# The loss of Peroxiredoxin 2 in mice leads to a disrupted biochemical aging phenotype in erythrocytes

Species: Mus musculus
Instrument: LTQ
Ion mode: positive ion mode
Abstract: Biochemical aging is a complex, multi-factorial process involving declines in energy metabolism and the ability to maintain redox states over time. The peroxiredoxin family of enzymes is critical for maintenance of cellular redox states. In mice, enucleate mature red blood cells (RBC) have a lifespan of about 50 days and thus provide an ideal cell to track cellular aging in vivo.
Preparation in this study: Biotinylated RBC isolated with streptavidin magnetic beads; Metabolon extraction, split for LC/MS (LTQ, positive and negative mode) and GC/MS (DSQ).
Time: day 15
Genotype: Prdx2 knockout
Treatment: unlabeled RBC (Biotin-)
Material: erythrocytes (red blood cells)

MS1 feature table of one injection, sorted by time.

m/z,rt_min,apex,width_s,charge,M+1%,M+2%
484.3,0.98,6.3e4,4,1,31,6
162.1,0.99,2.8e4,3,-,-,-
256.1,0.99,2.1e4,2,-,-,-
274.1,0.99,1.4e4,2,1,30,-
240.1,0.99,1.0e4,2,-,-,-
133.1,1.00,2.9e4,2,-,-,-
218.1,1.00,1.4e4,4,-,-,-
224.1,1.00,1.3e4,4,-,-,-
527.9,1.00,8.5e3,9,-,-,-
325.3,1.00,1.5e4,27,-,-,-
186.1,1.01,3.7e4,9,-,-,-
411.1,1.02,1.2e4,7,-,-,-
130.1,1.02,4.0e4,2,-,-,-
407.2,1.04,3.5e4,1,-,-,-
465.9,1.04,8.3e3,2,-,-,-
411.9,1.05,1.1e4,11,1,17,-
242.2,1.05,8.3e3,2,-,-,-
484.3,1.07,1.3e4,4,-,-,-
535.1,1.07,1.2e4,2,1,51,25
256.2,1.08,4.0e4,2,-,-,-
563.3,1.08,1.7e4,3,-,-,-
192.1,1.08,1.5e4,2,-,-,-
447.1,1.08,1.4e4,1,1,47,-
356.9,1.08,1.2e4,3,-,-,-
392.0,1.08,8.0e3,7,-,-,-
563.9,1.09,6.0e4,2,1,30,6
158.2,1.09,2.6e4,2,-,-,-
226.1,1.09,1.9e4,2,-,-,-
275.9,1.09,1.9e4,2,-,-,-
230.0,1.09,1.9e4,2,-,-,-
386.0,1.09,1.6e4,2,1,29,-
317.9,1.09,1.5e4,2,1,30,-
208.1,1.09,1.2e4,3,-,-,-
340.8,1.09,9.7e3,2,-,-,-
481.8,1.09,8.2e3,1,-,-,-
490.8,1.09,1.3e4,2,1,34,-
391.0,1.09,1.3e4,26,-,-,-
279.8,1.10,2.9e4,2,-,-,-
247.1,1.10,2.4e4,1,-,-,-
234.0,1.10,2.2e4,13,-,-,-
570.8,1.10,1.2e4,1,-,-,-
221.1,1.10,1.1e4,3,-,-,-
268.1,1.10,7.9e3,1,-,-,-
221.9,1.11,2.8e4,2,-,-,-
295.8,1.11,1.3e4,2,-,-,-
194.2,1.11,9.0e3,3,-,-,-
329.1,1.11,8.5e3,2,-,-,-
303.4,1.11,3.9e4,2,-,-,-
191.0,1.11,3.0e4,2,-,-,-
607.9,1.11,1.6e4,2,-,-,-
714.0,1.11,8.8e3,2,-,-,-
383.2,1.11,7.7e3,3,-,-,-
212.9,1.12,4.2e4,2,-,-,-
175.1,1.12,3.3e4,2,-,-,-
157.1,1.12,2.6e4,3,-,-,-
579.8,1.12,2.0e4,2,1,33,-
193.0,1.12,1.6e4,4,-,-,-
142.3,1.12,1.4e4,2,-,-,-
258.6,1.12,1.3e4,2,-,-,-
176.1,1.12,1.1e4,2,-,-,-
385.3,1.12,9.7e3,4,-,-,-
291.2,1.12,8.8e3,6,-,-,-
300.9,1.13,1.4e4,1,-,-,-
286.2,1.13,1.0e4,7,-,-,-
465.1,1.13,8.1e3,2,-,-,-
229.2,1.14,3.7e4,3,-,-,-
290.1,1.14,2.3e4,4,-,-,-
230.2,1.14,1.1e4,2,-,-,-
670.9,1.15,3.3e4,2,1,24,25
701.9,1.15,1.2e4,2,-,-,-
281.2,1.15,9.5e3,1,-,-,-
668.0,1.15,9.8e3,2,-,-,-
331.0,1.15,8.7e3,2,-,-,-
251.1,1.16,3.1e4,2,-,-,-
292.2,1.16,3.0e4,2,1,23,-
330.1,1.16,1.2e4,5,-,-,-
516.8,1.16,1.1e4,2,-,-,-
392.9,1.16,8.3e3,3,-,-,-
314.2,1.16,8.0e3,2,-,-,-
443.6,1.17,6.4e4,1,1,29,9
259.0,1.17,3.4e4,1,-,-,-
428.1,1.17,2.6e4,8,1,29,9
273.1,1.17,1.6e4,4,-,-,-
412.1,1.17,1.3e4,2,-,-,-
364.0,1.19,4.4e4,5,1,14,-
223.9,1.19,2.1e4,5,-,-,-
744.0,1.20,1.1e4,5,-,-,-
236.0,1.20,8.9e3,13,-,-,-
159.1,1.21,1.5e4,21,-,-,-
329.4,1.22,7.9e3,4,-,-,-
349.0,1.23,5.2e4,3,1,16,5
332.4,1.23,1.4e4,2,1,26,-
354.2,1.24,1.1e4,4,-,-,-
323.3,1.24,9.2e3,13,-,-,-
383.2,1.24,3.0e4,2,1,29,-
193.0,1.24,1.3e4,6,-,-,-
248.2,1.25,5.8e4,2,1,19,-
209.2,1.25,1.7e4,8,-,-,-
212.1,1.25,1.3e4,16,-,-,-
225.1,1.25,1.1e4,11,-,-,-
205.1,1.26,3.0e4,11,-,-,-
247.1,1.26,2.0e4,5,-,-,-
684.1,1.26,8.2e3,1,1,20,26
344.1,1.26,3.1e4,2,1,27,15
121.2,1.26,2.3e4,3,-,-,-
223.1,1.26,1.9e4,19,-,-,-
394.4,1.28,4.6e4,6,-,-,-
160.1,1.28,1.4e4,8,-,-,-
144.2,1.28,8.6e3,10,-,-,-
241.2,1.29,3.8e4,18,-,-,-
237.0,1.29,8.4e3,5,-,-,-
145.1,1.29,4.0e4,3,-,-,-
276.1,1.29,2.6e4,3,1,28,-
213.0,1.29,1.8e4,5,-,-,-
235.0,1.29,1.8e4,3,-,-,-
329.9,1.29,1.7e4,11,-,-,-
206.1,1.29,1.5e4,4,-,-,-
207.1,1.29,1.3e4,10,-,-,-
238.0,1.29,1.1e4,4,-,-,-
297.1,1.29,8.0e3,3,-,-,-
138.3,1.30,5.5e4,3,-,-,-
290.1,1.30,5.2e4,3,1,23,-
470.1,1.30,3.6e4,2,1,26,11
556.1,1.30,3.2e4,2,1,19,12
234.1,1.30,2.4e4,11,-,-,-
161.1,1.30,1.3e4,11,-,-,-
251.9,1.30,1.3e4,2,-,-,-
209.0,1.30,1.2e4,3,-,-,-
191.1,1.30,1.1e4,11,-,-,-
128.2,1.30,1.1e4,11,-,-,-
279.0,1.31,3.3e4,3,-,-,-
259.0,1.31,2.0e4,2,-,-,-
274.1,1.31,1.6e4,2,-,-,-
242.2,1.31,1.1e4,6,-,-,-
261.0,1.31,1.0e4,2,-,-,-
283.0,1.31,7.6e3,3,-,-,-
248.1,1.31,3.7e4,2,1,28,-
424.1,1.31,3.5e4,2,-,-,-
146.3,1.31,2.0e4,3,-,-,-
216.1,1.31,1.3e4,3,-,-,-
336.1,1.31,9.5e3,4,-,-,-
256.2,1.31,9.1e3,6,-,-,-
258.2,1.31,7.8e3,3,-,-,-
220.0,1.32,9.3e3,12,-,-,-
314.9,1.33,1.5e4,3,-,-,-
385.2,1.33,1.4e4,3,-,-,-
292.0,1.34,3.2e4,2,-,-,-
366.0,1.34,2.9e4,2,-,-,-
246.0,1.34,2.0e4,3,-,-,-
370.3,1.34,2.0e4,3,-,-,-
262.2,1.34,2.0e4,2,-,-,-
666.1,1.34,2.0e4,2,1,33,-
215.1,1.34,1.6e4,14,-,-,-
367.2,1.34,1.4e4,2,-,-,-
373.3,1.34,1.2e4,3,-,-,-
418.2,1.34,8.7e3,3,-,-,-
334.5,1.34,8.2e3,3,-,-,-
312.2,1.34,7.4e3,5,-,-,-
579.9,1.34,4.1e4,2,1,28,-
503.9,1.34,3.7e4,3,-,-,-
184.1,1.34,3.3e4,3,-,-,-
355.2,1.34,3.0e4,2,-,-,-
400.2,1.34,2.7e4,3,-,-,-
409.3,1.34,2.7e4,1,1,36,-
336.5,1.34,2.1e4,2,-,-,-
414.6,1.34,2.0e4,2,-,-,-
425.1,1.34,1.6e4,2,-,-,-
285.0,1.34,1.6e4,2,-,-,-
413.1,1.34,1.5e4,2,-,-,-
386.1,1.34,1.3e4,2,-,-,-
484.2,1.34,1.1e4,2,-,-,-
353.1,1.34,1.0e4,2,-,-,-
705.0,1.35,5.4e4,3,-,-,-
320.0,1.35,2.7e4,2,1,29,-
428.8,1.35,2.6e4,2,-,-,-
354.4,1.35,1.8e4,2,-,-,-
706.7,1.35,1.5e4,2,-,-,-
374.1,1.35,1.3e4,4,-,-,-
440.0,1.35,1.1e4,2,-,-,-
641.5,1.35,1.1e4,3,1,60,-
311.1,1.35,1.1e4,2,-,-,-
420.1,1.35,1.0e4,3,-,-,-
408.3,1.35,8.5e3,4,-,-,-
183.2,1.36,3.2e4,2,-,-,-
359.3,1.36,3.1e4,1,-,-,-
402.5,1.36,1.6e4,2,-,-,-
333.4,1.36,1.6e4,2,-,-,-
347.3,1.36,1.6e4,2,-,-,-
717.2,1.36,1.5e4,2,-,-,-
245.0,1.36,1.3e4,3,-,-,-
382.0,1.36,1.1e4,2,-,-,-
300.1,1.36,8.1e3,9,-,-,-
288.0,1.36,8.5e3,2,-,-,-
266.0,1.37,1.1e4,3,-,-,-
383.3,1.37,7.7e3,4,-,-,-
280.1,1.38,1.5e4,4,-,-,-
262.1,1.38,3.9e4,2,1,19,-
388.0,1.38,2.4e4,2,-,-,-
223.9,1.38,1.5e4,8,-,-,-
775.2,1.39,1.4e4,1,-,-,-
411.7,1.39,1.4e4,7,-,-,-
388.9,1.39,1.2e4,2,-,-,-
120.2,1.39,7.4e3,11,-,-,-
330.0,1.40,1.1e4,4,-,-,-
228.1,1.40,9.7e3,12,-,-,-
242.2,1.40,9.7e3,10,-,-,-
226.1,1.41,1.1e4,4,-,-,-
328.2,1.41,1.1e4,4,-,-,-
329.3,1.41,1.0e4,4,-,-,-
482.2,1.41,9.4e3,1,-,-,-
232.1,1.41,1.4e4,5,-,-,-
233.2,1.42,1.9e4,5,-,-,-
366.2,1.42,1.5e4,2,-,-,-
209.2,1.42,1.4e4,7,-,-,-
428.1,1.42,9.7e3,11,-,-,-
134.2,1.44,1.2e4,10,-,-,-
268.1,1.44,4.4e4,2,-,-,-
166.1,1.44,4.0e4,21,-,-,-
206.1,1.44,1.1e4,9,-,-,-
201.1,1.45,1.5e4,20,-,-,-
199.0,1.46,3.6e4,21,-,-,-
172.1,1.46,1.3e4,9,-,-,-
260.0,1.46,7.4e3,6,-,-,-
121.1,1.47,3.4e4,7,-,-,-
200.1,1.47,1.5e4,20,-,-,-
411.1,1.47,1.4e4,6,-,-,-
178.1,1.47,2.4e4,11,-,-,-
216.2,1.47,1.2e4,8,-,-,-
162.1,1.47,1.2e4,7,-,-,-
221.1,1.47,1.0e4,3,-,-,-
256.1,1.47,9.6e3,7,-,-,-
207.1,1.48,1.1e4,8,-,-,-
313.0,1.48,1.0e4,9,-,-,-
380.1,1.49,1.6e4,1,-,-,-
366.3,1.49,1.2e4,3,-,-,-
528.1,1.49,1.3e4,3,-,-,-
157.1,1.50,3.7e4,3,-,-,-
590.1,1.50,2.2e4,3,-,-,-
194.1,1.50,2.1e4,29,-,-,-
447.0,1.50,1.4e4,2,1,30,-
614.1,1.50,1.2e4,3,-,-,-
276.9,1.50,1.1e4,3,-,-,-
287.1,1.50,1.0e4,11,-,-,-
376.8,1.50,9.2e3,3,-,-,-
364.2,1.50,8.8e3,3,-,-,-
335.1,1.50,8.8e3,3,-,-,-
265.9,1.51,3.7e4,2,-,-,-
283.0,1.51,1.7e4,2,-,-,-
368.1,1.51,1.5e4,2,-,-,-
302.9,1.51,1.4e4,2,-,-,-
385.2,1.51,1.3e4,3,-,-,-
525.1,1.51,1.0e4,2,-,-,-
320.9,1.51,9.5e3,2,-,-,-
319.0,1.51,9.3e3,2,-,-,-
387.0,1.51,9.0e3,3,-,-,-
281.2,1.51,8.8e3,3,-,-,-
367.2,1.51,7.4e3,2,-,-,-
412.9,1.51,1.1e4,4,-,-,-
285.1,1.51,1.1e4,3,-,-,-
403.0,1.51,9.5e3,2,-,-,-
286.1,1.51,8.7e3,5,-,-,-
237.1,1.52,1.2e4,2,-,-,-
262.2,1.53,5.5e4,2,-,-,-
251.0,1.53,1.6e4,6,-,-,-
336.2,1.53,1.4e4,5,-,-,-
307.1,1.53,8.7e3,2,-,-,-
208.3,1.53,8.2e3,2,-,-,-
208.1,1.54,1.1e4,20,-,-,-
411.5,1.55,1.6e4,4,-,-,-
122.3,1.56,1.0e4,5,-,-,-
410.2,1.58,7.4e3,6,-,-,-
205.1,1.58,2.6e4,20,-,-,-
411.8,1.58,1.1e4,4,-,-,-
329.3,1.58,9.5e3,11,-,-,-
422.1,1.60,8.2e3,2,-,-,-
204.1,1.61,2.4e4,20,-,-,-
226.1,1.61,1.0e4,7,-,-,-
221.0,1.63,1.0e4,5,-,-,-
323.2,1.64,2.9e4,2,-,-,-
645.1,1.64,2.5e4,2,1,25,23
187.1,1.64,4.6e4,2,-,-,-
336.9,1.64,4.6e4,2,1,13,-
302.2,1.64,1.6e4,2,-,-,-
352.1,1.66,2.1e4,2,1,21,-
476.3,1.66,7.6e3,3,-,-,-
410.9,1.67,1.3e4,5,-,-,-
224.0,1.68,1.6e4,19,-,-,-
144.2,1.68,1.1e4,20,-,-,-
351.1,1.69,1.4e4,6,-,-,-
158.2,1.69,1.4e4,21,-,-,-
422.1,1.69,8.0e3,3,-,-,-
270.2,1.69,7.4e3,7,-,-,-
134.2,1.69,1.9e4,7,-,-,-
230.1,1.69,8.2e3,11,-,-,-
116.2,1.70,1.3e4,20,-,-,-
117.1,1.71,1.6e4,9,-,-,-
411.6,1.72,1.7e4,5,-,-,-
240.1,1.72,2.9e4,2,-,-,-
367.2,1.74,9.4e3,3,-,-,-
228.1,1.74,9.1e3,20,-,-,-
491.1,1.74,2.9e4,2,1,27,10
267.0,1.74,1.9e4,2,-,-,-
412.2,1.75,1.0e4,2,-,-,-
410.2,1.75,8.8e3,11,-,-,-
411.1,1.76,1.9e4,13,-,-,-
249.0,1.76,7.7e3,3,-,-,-
232.1,1.78,3.0e4,2,-,-,-
225.1,1.78,1.7e4,2,-,-,-
384.1,1.80,7.6e3,3,-,-,-
211.0,1.81,1.5e4,20,-,-,-
329.2,1.82,1.0e4,10,-,-,-
185.1,1.82,5.8e4,3,-,-,-
121.1,1.82,4.1e4,19,-,-,-
214.1,1.83,1.2e4,15,-,-,-
302.2,1.84,4.3e4,2,-,-,-
308.2,1.84,8.9e3,4,-,-,-
305.1,1.85,1.5e4,2,-,-,-
330.9,1.85,1.1e4,2,-,-,-
289.1,1.85,9.0e3,2,-,-,-
233.3,1.85,2.4e4,3,-,-,-
380.1,1.85,1.9e4,2,-,-,-
345.3,1.85,1.7e4,2,-,-,-
287.1,1.85,1.5e4,2,-,-,-
262.0,1.85,1.5e4,2,-,-,-
243.3,1.85,1.4e4,2,-,-,-
368.2,1.85,1.2e4,4,-,-,-
336.1,1.85,1.2e4,2,-,-,-
275.1,1.85,1.1e4,2,-,-,-
446.1,1.85,1.0e4,2,-,-,-
337.0,1.85,9.8e3,2,-,-,-
319.0,1.85,9.2e3,3,-,-,-
273.1,1.85,7.6e3,2,-,-,-
322.1,1.86,1.0e4,2,-,-,-
345.0,1.86,8.5e3,4,-,-,-
342.0,1.86,8.2e3,2,-,-,-
259.0,1.86,7.4e3,3,-,-,-
101.2,1.87,1.2e4,24,-,-,-
296.2,1.87,8.3e3,3,-,-,-
432.2,1.87,1.0e4,2,1,26,-
475.2,1.88,1.0e4,2,1,15,-
194.1,1.88,2.6e4,22,-,-,-
225.1,1.88,1.6e4,4,-,-,-
100.1,1.89,5.4e4,3,-,-,-
419.2,1.89,2.8e4,2,1,20,12
380.1,1.90,1.4e4,2,1,24,19
392.1,1.90,8.5e3,2,-,-,-
469.0,1.91,1.4e4,2,1,26,13
475.1,1.92,9.8e3,2,1,27,-
121.1,1.93,4.0e4,20,-,-,-
491.1,1.93,1.1e4,2,-,-,-
134.2,1.94,1.8e4,44,-,-,-
436.1,1.95,5.5e4,2,1,27,7
211.3,1.97,3.1e4,4,-,-,-
217.1,1.97,4.4e4,21,-,-,-
245.1,1.97,1.7e4,3,-,-,-
240.1,1.97,1.5e4,2,-,-,-
209.1,1.98,2.3e4,7,-,-,-
410.6,1.98,9.3e3,3,-,-,-
148.2,1.99,2.3e4,46,-,-,-
184.1,1.99,1.8e4,20,-,-,-
348.1,1.99,7.9e3,2,1,24,-
118.2,2.00,1.3e4,46,-,-,-
418.4,2.00,7.5e3,7,-,-,-
411.4,2.01,2.2e4,5,-,-,-
422.0,2.01,1.1e4,3,1,32,-
316.2,2.02,2.3e4,2,1,28,22
276.2,2.02,1.8e4,2,-,-,-
253.1,2.02,8.6e3,9,-,-,-
410.1,2.03,1.1e4,18,-,-,-
409.1,2.03,9.5e3,10,-,-,-
242.1,2.04,3.4e4,2,-,-,-
445.1,2.05,3.5e4,2,1,19,12
200.1,2.06,1.9e4,22,-,-,-
421.8,2.06,8.8e3,3,-,-,-
225.1,2.07,4.0e4,2,-,-,-
287.1,2.07,9.3e3,27,-,-,-
201.0,2.08,2.0e4,21,-,-,-
259.9,2.08,1.1e4,15,-,-,-
229.0,2.10,2.3e4,2,-,-,-
228.2,2.10,1.3e4,4,-,-,-
230.0,2.10,1.1e4,4,-,-,-
392.1,2.11,1.2e4,2,-,-,-
279.9,2.12,3.4e4,4,-,-,-
278.3,2.12,1.0e4,19,-,-,-
558.4,2.12,7.9e3,3,1,35,12
216.2,2.13,1.5e4,20,-,-,-
402.3,2.13,1.2e4,3,1,25,21
251.1,2.13,1.2e4,21,-,-,-
533.0,2.13,8.9e3,2,-,-,-
289.0,2.13,8.7e3,2,-,-,-
237.1,2.13,7.6e3,20,-,-,-
329.0,2.16,8.0e3,2,-,-,-
146.1,2.17,2.7e4,3,-,-,-
411.8,2.17,2.4e4,7,-,-,-
129.1,2.18,4.4e4,3,-,-,-
301.1,2.19,8.6e3,2,-,-,-
300.2,2.19,1.7e4,2,-,-,-
599.4,2.19,8.4e3,2,1,50,-
604.0,2.21,4.9e4,2,1,41,13
340.4,2.21,1.6e4,2,-,-,-
